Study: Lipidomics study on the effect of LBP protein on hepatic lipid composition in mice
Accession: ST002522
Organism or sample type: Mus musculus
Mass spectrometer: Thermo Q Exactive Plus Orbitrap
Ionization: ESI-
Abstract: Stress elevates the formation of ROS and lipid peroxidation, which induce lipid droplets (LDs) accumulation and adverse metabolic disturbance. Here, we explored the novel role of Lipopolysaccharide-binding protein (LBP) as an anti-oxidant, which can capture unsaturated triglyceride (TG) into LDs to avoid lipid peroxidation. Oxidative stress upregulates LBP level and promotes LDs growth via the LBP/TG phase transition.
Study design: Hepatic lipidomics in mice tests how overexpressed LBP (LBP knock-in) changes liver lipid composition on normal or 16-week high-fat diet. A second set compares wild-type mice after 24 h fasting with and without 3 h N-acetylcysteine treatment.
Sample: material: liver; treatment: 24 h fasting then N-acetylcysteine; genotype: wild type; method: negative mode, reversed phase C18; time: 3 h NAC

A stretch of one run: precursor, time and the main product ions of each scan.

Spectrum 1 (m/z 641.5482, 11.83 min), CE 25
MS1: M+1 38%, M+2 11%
- strong [> 25 %]: 78.671 81.072 89.602 98.271 108.576 234.710 262.871

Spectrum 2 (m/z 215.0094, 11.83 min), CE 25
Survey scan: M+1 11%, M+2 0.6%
- strong [> 25 %]: 215.009
- weak [≤ 25 %]: 214.961 214.970 215.048 215.059 215.127

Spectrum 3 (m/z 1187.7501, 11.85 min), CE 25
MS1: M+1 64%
- strong [> 25 %]: 152.995 279.233 433.236 1187.750
- weak [≤ 25 %]: 78.958 96.969 144.897 171.006 255.214 280.236 281.248 301.237 415.226 417.238 434.242 435.251 489.259 569.226 695.466 696.458 697.481 833.467

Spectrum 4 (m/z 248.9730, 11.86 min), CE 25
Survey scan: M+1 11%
- strong [> 25 %]: 248.973
- weak [≤ 25 %]: 248.911 249.034 249.150

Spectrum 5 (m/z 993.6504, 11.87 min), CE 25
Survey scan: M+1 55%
- strong [> 25 %]: 112.985 797.654
- weak [≤ 25 %]: 98.972 180.972 287.322 301.211 646.958 726.336 820.286 947.722

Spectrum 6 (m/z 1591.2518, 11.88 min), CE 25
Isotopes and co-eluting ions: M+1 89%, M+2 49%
- strong [> 25 %]: 303.233 778.575
- weak [≤ 25 %]: 86.508 104.893 131.195 188.176 190.404 194.342 199.324 259.243 301.204 303.272 310.943 474.333 492.345 573.573 797.651

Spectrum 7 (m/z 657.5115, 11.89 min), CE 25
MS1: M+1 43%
- strong [> 25 %]: 255.233 301.227 611.584
- weak [≤ 25 %]: 198.779 250.169 265.045 295.927

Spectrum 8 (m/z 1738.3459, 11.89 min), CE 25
- strong [> 25 %]: 112.985 797.655 798.659
- weak [≤ 25 %]: 77.359 78.958 88.627 113.988 129.410 137.238 168.043 244.658 301.238 302.356 328.279 341.912 836.712 857.673 858.685

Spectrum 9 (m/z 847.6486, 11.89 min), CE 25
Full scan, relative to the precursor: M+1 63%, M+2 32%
- strong [> 25 %]: 797.654
- weak [≤ 25 %]: 78.958 168.042 787.645 801.666

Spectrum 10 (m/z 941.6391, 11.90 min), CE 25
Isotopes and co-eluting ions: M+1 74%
- strong [> 25 %]: 797.654
- weak [≤ 25 %]: 101.023 104.049 128.959 129.018 144.902 168.043 205.236 260.903 301.198 301.238 321.753 540.983 606.918 772.349

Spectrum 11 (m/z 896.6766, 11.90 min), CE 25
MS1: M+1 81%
- strong [> 25 %]: 279.233 836.654
- weak [≤ 25 %]: 78.958 168.039 301.226 372.341 574.428 722.275 726.578 752.598 811.683

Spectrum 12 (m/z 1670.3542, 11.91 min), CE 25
- strong [> 25 %]: 797.654 798.657
- weak [≤ 25 %]: 78.958 88.627 88.739 122.984 168.042 199.406 199.657 857.675 858.681

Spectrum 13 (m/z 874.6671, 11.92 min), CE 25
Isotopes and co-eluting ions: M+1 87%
- strong [> 25 %]: 797.654 874.672
- weak [≤ 25 %]: 82.969 101.024 110.942 168.043 215.116 292.842 301.218 585.645 618.473 695.440 828.682

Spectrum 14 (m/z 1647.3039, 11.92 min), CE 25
- strong [> 25 %]: 797.655 798.658
- weak [≤ 25 %]: 78.958 88.740 146.388 168.043 229.962 236.325 244.859 283.264 284.269 337.700 460.007 756.761 771.637 772.641 773.645 774.640 775.623 799.659 800.668 858.683

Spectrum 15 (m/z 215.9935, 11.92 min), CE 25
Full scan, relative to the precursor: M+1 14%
- strong [> 25 %]: 215.993
- weak [≤ 25 %]: 144.008

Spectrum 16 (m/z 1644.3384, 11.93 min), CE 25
- strong [> 25 %]: 771.639 772.642 797.655 798.658
- weak [≤ 25 %]: 78.958 85.737 85.848 88.627 88.739 122.984 168.042 193.154 199.658 301.210 773.628 799.650 831.663 832.665 857.675 858.679

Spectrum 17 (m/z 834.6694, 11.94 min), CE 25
- strong [> 25 %]: 283.264 774.643
- weak [≤ 25 %]: 78.958 86.066 86.071 168.042 169.046 170.046 255.233 311.295 419.256 490.327 508.341 747.497 772.642 773.646

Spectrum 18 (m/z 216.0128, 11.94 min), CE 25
- strong [> 25 %]: 216.012
- weak [≤ 25 %]: 144.008

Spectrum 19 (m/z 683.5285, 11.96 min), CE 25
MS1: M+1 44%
- strong [> 25 %]: 255.233 281.248 301.233 637.600
- weak [≤ 25 %]: 110.938 162.795

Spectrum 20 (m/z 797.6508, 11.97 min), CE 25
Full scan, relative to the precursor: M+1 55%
- strong [> 25 %]: 797.654
- weak [≤ 25 %]: 78.958 168.042

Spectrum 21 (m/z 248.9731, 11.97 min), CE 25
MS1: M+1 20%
- strong [> 25 %]: 248.973
- weak [≤ 25 %]: 248.911 249.032 249.150

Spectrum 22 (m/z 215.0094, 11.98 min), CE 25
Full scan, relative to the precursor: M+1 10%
- strong [> 25 %]: 215.009
- weak [≤ 25 %]: 214.960 215.127

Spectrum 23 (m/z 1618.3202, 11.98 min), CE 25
- strong [> 25 %]: 771.638
- weak [≤ 25 %]: 78.958 85.737 168.042 192.903 772.631 831.659

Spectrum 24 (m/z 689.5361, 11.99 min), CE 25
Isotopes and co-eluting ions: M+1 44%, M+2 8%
- strong [> 25 %]: 145.949 248.145 301.220 487.511 643.583 663.706

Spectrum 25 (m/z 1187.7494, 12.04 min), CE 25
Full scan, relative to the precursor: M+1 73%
- strong [> 25 %]: 152.995 279.232 433.236 1187.752
- weak [≤ 25 %]: 78.958 96.968 100.930 131.972 171.005 223.043 231.287 280.236 281.249 415.225 417.240 424.769 434.241 435.250 673.024 695.469 697.484 771.528

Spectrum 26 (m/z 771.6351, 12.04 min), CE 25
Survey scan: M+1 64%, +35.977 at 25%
- strong [> 25 %]: 771.638
- weak [≤ 25 %]: 78.958 168.042 192.903

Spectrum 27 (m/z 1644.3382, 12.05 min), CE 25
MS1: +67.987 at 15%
- strong [> 25 %]: 771.640 772.642 797.655 798.658
- weak [≤ 25 %]: 78.958 85.737 85.849 88.627 88.739 122.984 168.043 192.904 278.920 301.201 301.235 675.846 771.813 773.626 797.782 797.830 831.656 857.671

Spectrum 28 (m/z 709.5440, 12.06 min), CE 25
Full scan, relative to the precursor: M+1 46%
- strong [> 25 %]: 281.248
- weak [≤ 25 %]: 85.042 91.959 92.902 117.036 175.850 244.975 281.213 282.252 301.212 399.295 526.297 663.613

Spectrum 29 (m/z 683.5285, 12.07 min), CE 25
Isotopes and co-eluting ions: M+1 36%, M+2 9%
- strong [> 25 %]: 143.062 168.059 206.981 255.234 281.249 301.229 315.327 397.944 461.348 637.598

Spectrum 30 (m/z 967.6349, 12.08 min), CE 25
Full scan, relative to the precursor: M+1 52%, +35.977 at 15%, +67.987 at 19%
- strong [> 25 %]: 112.985
- weak [≤ 25 %]: 180.972 247.798 301.232 406.058 442.063 730.531 771.641

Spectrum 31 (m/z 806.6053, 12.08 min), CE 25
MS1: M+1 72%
- strong [> 25 %]: 255.233 279.233 303.234 329.248 746.590 806.611
- weak [≤ 25 %]: 217.850 231.285 241.218 256.237 269.249 281.248 282.254 283.264 331.262 357.280 361.313 494.364 544.379 628.525 760.623

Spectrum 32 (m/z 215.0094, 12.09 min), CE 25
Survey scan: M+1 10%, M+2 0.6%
- strong [> 25 %]: 215.009
- weak [≤ 25 %]: 215.049 215.058 215.128

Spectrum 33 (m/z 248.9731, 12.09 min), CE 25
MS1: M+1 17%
- strong [> 25 %]: 248.973
- weak [≤ 25 %]: 112.985

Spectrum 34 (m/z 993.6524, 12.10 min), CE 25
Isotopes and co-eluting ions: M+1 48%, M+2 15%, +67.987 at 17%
- strong [> 25 %]: 112.985 797.655
- weak [≤ 25 %]: 131.100 159.993 180.973 301.200 301.236 379.130 475.217 697.261

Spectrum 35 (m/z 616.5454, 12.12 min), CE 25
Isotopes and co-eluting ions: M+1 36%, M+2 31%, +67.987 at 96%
- strong [> 25 %]: 78.678 91.975 101.840 301.235

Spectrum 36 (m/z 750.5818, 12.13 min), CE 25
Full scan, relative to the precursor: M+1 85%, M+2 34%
- strong [> 25 %]: 303.233
- weak [≤ 25 %]: 101.910 155.119 259.242 303.766 331.263 464.312 471.789 493.201 494.400 737.001

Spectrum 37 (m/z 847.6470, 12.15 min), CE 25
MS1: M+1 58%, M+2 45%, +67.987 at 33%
- strong [> 25 %]: 797.655
- weak [≤ 25 %]: 78.958 149.054 168.043 301.232 303.232 358.176 515.170 779.578 787.650

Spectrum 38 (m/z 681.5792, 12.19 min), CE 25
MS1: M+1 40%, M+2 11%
- strong [> 25 %]: 681.587
- weak [≤ 25 %]: 87.007 134.159 301.208 402.353

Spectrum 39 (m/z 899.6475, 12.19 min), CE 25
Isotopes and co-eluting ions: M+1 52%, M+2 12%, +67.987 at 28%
- strong [> 25 %]: 112.985
- weak [≤ 25 %]: 133.939 157.856 167.068 301.214 383.333 771.638

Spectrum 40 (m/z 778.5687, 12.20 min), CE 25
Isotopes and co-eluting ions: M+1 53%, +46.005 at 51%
- strong [> 25 %]: 115.920 158.975 255.233 303.232 331.264 778.576
- weak [≤ 25 %]: 99.925 100.933 112.985 144.903 158.892 159.893 195.898 259.245 272.000 301.231 301.355 464.311 474.339 492.348 641.258 718.538

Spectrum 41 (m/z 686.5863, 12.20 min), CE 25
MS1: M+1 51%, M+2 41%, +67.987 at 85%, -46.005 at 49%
- strong [> 25 %]: 90.082 168.044 207.872 231.283 310.313 432.360 567.701 686.594

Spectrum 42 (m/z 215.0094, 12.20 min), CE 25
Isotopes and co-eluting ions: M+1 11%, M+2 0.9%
- strong [> 25 %]: 215.009
- weak [≤ 25 %]: 214.960 215.048 215.057 215.128

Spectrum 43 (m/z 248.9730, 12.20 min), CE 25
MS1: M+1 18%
- strong [> 25 %]: 248.973
- weak [≤ 25 %]: 112.985 154.973

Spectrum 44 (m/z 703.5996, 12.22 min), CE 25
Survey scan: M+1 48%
- strong [> 25 %]: 84.008 618.583
- weak [≤ 25 %]: 280.797 301.225 362.341

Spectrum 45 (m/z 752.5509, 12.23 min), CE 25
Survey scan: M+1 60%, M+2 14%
- strong [> 25 %]: 115.920 158.975
- weak [≤ 25 %]: 99.925 100.932 116.928 158.997 301.232 303.234 729.717

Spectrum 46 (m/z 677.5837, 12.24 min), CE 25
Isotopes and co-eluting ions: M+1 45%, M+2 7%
- strong [> 25 %]: 84.008 592.568
- weak [≤ 25 %]: 83.024 109.974 299.003 301.207 336.326 375.000 661.467 670.132

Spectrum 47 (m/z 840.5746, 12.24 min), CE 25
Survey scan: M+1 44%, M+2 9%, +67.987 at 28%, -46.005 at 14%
- strong [> 25 %]: 283.264 309.280 772.587
- weak [≤ 25 %]: 110.935 140.011 142.159 145.148 303.233 309.311 480.311 780.589 840.576

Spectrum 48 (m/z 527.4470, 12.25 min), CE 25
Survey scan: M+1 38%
- strong [> 25 %]: 527.447
- weak [≤ 25 %]: 131.859 131.869 301.213

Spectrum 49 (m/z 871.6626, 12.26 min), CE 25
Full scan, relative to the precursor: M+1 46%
- strong [> 25 %]: 811.670
- weak [≤ 25 %]: 78.958 112.985 168.042 202.914 231.215 301.225 811.798 811.850

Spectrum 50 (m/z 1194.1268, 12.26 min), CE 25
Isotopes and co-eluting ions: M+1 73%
- strong [> 25 %]: 1194.132
- weak [≤ 25 %]: 301.202 301.242 600.549 618.569 637.629 1069.377

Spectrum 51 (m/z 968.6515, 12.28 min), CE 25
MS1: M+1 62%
- strong [> 25 %]: 115.920 158.975
- weak [≤ 25 %]: 99.925 100.933 110.942 112.985 113.925 301.220 304.292 900.730

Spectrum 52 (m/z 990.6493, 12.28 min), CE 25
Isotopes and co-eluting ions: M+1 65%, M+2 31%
- strong [> 25 %]: 112.985
- weak [≤ 25 %]: 110.940 146.961 174.956 180.033 180.972 301.236 778.812 808.681 830.627 944.699 971.917

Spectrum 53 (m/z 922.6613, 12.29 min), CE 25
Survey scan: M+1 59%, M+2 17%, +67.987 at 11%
- strong [> 25 %]: 112.985

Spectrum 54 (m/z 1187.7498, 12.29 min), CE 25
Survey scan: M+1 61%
- strong [> 25 %]: 152.995 279.233 433.234 1187.751
- weak [≤ 25 %]: 78.958 124.059 171.005 280.235 281.248 301.205 415.223 417.238 427.367 433.171 434.244 435.248 582.109 648.600 695.467 696.473 697.477 1045.186

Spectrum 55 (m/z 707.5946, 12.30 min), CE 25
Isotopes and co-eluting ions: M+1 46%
- strong [> 25 %]: 112.985
- weak [≤ 25 %]: 113.988 115.904 157.857 244.811 301.224 660.225 661.607

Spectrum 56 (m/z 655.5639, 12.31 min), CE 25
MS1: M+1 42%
- strong [> 25 %]: 92.924 92.946 237.903 297.083 301.203 371.091 427.198 431.338 516.882 540.712 557.277

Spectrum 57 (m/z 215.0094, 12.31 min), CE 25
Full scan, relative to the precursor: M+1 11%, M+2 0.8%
- strong [> 25 %]: 215.009
- weak [≤ 25 %]: 215.059 215.127

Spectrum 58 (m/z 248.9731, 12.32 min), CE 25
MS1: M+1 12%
- strong [> 25 %]: 248.973
- weak [≤ 25 %]: 112.985

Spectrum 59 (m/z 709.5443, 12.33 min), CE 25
- strong [> 25 %]: 162.966 248.037 279.232 301.224 340.287 341.286 484.098 663.612
- weak [≤ 25 %]: 89.022 382.133

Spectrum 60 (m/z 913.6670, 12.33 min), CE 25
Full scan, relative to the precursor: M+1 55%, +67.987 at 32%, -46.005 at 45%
- strong [> 25 %]: 112.985
- weak [≤ 25 %]: 102.956 128.959 129.018 168.043 231.278 280.236 301.227 361.311 362.314 783.650 785.653 853.646
